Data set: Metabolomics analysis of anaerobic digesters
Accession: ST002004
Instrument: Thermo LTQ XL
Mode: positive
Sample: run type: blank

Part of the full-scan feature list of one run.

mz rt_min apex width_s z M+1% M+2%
67.029 23.23 6.5e3 12 - - -
98.975 23.23 4.8e3 7 - - -
146.094 23.24 2.0e4 13 - - -
164.140 23.24 1.9e4 39 - - -
164.079 23.24 1.9e4 25 - - -
415.324 23.24 6.8e3 35 - - -
199.188 23.24 4.8e3 9 - - -
83.060 23.26 8.6e3 10 - - -
164.127 23.27 8.2e3 5 - - -
80.993 23.29 5.8e3 6 - - -
95.024 23.29 5.2e3 12 - - -
166.114 23.30 1.3e4 48 - - -
297.990 23.30 8.9e3 25 - - -
219.017 23.30 7.1e3 27 - - -
212.086 23.32 1.6e4 5 - - -
281.189 23.32 8.3e3 44 - - -
131.162 23.32 7.7e3 13 - - -
214.083 23.32 5.5e3 6 - - -
123.091 23.35 3.0e5 21 - - -
165.109 23.35 3.0e5 14 - - -
286.106 23.35 1.5e4 15 - - -
60.057 23.35 7.4e3 15 - - -
131.081 23.35 6.1e3 15 - - -
243.287 23.35 5.7e3 7 - - -
330.336 23.39 7.2e3 19 - - -
526.430 23.39 6.8e3 16 - - -
378.321 23.41 6.9e3 9 - - -
397.295 23.41 5.4e3 9 - - -
288.118 23.42 1.2e4 15 - - -
119.089 23.42 7.0e3 13 - - -
164.093 23.42 7.0e3 15 - - -
105.042 23.42 6.1e3 9 - - -
356.352 23.42 5.9e3 10 - - -
204.141 23.44 1.0e4 32 - - -
289.113 23.44 6.5e3 45 - - -
286.108 23.45 1.6e4 10 - - -
164.099 23.47 1.5e4 22 - - -
79.029 23.47 5.2e3 9 - - -
345.170 23.48 7.8e3 7 - - -
263.178 23.48 5.8e3 9 - - -
143.081 23.48 5.3e3 7 - - -
136.940 23.50 2.4e4 47 - - -
130.058 23.50 7.4e3 12 - - -
82.052 23.50 6.3e3 29 - - -
251.185 23.50 5.2e3 9 - - -
260.222 23.50 5.1e3 5 - - -
80.993 23.51 5.6e3 6 - - -
114.091 23.53 1.4e4 16 - - -
358.367 23.53 8.8e3 56 - - -
172.152 23.53 7.3e3 14 - - -
224.128 23.53 6.5e3 18 - - -
325.072 23.54 1.4e4 16 - - -
268.097 23.54 1.3e4 16 - - -
201.026 23.54 6.5e3 5 - - -
452.393 23.54 5.9e3 14 - - -
56.049 23.56 6.6e3 51 - - -
60.044 23.57 3.2e5 8 1 2 -
571.220 23.62 6.4e3 16 - - -
222.163 23.64 1.1e4 64 - - -
370.331 23.64 8.6e3 34 - - -
158.153 23.64 8.2e3 28 - - -
465.732 23.64 5.8e3 22 - - -
165.109 23.67 2.7e5 14 - - -
60.057 23.67 5.8e3 16 - - -
166.106 23.68 1.5e5 55 - - -
112.895 23.70 2.5e4 36 - - -
164.094 23.70 7.8e3 22 - - -
131.162 23.70 6.5e3 4 - - -
79.029 23.70 6.2e3 51 - - -
164.125 23.70 6.0e3 6 - - -
164.171 23.71 1.8e4 61 - - -
391.224 23.71 7.4e3 24 - - -
218.033 23.71 6.1e3 17 - - -
345.170 23.71 5.9e3 11 - - -
164.103 23.73 2.3e4 18 - - -
325.072 23.73 1.3e4 8 - - -
267.172 23.73 7.4e3 29 - - -
419.276 23.73 7.4e3 13 - - -
382.028 23.73 6.0e3 14 - - -
194.566 23.73 5.8e3 34 - - -
60.044 23.74 3.4e5 7 - - -
326.067 23.74 9.9e3 26 - - -
124.087 23.74 7.7e3 7 - - -
328.320 23.74 6.5e3 5 - - -
101.071 23.76 9.6e4 51 - - -
95.060 23.76 6.4e3 11 - - -
96.921 23.76 5.8e3 13 - - -
356.352 23.77 5.4e3 6 - - -
60.057 23.79 5.5e3 9 - - -
458.346 23.80 2.1e4 46 - - -
268.096 23.80 1.5e4 9 - - -
546.398 23.80 6.5e3 12 - - -
61.047 23.80 5.7e3 22 - - -
325.072 23.82 1.1e4 6 - - -
95.060 23.82 8.9e3 6 - - -
553.207 23.82 5.4e3 9 - - -
176.139 23.83 4.5e4 143 - - -
164.091 23.83 4.8e3 7 - - -
59.061 23.85 6.3e3 5 - - -
208.990 23.85 5.3e3 16 - - -
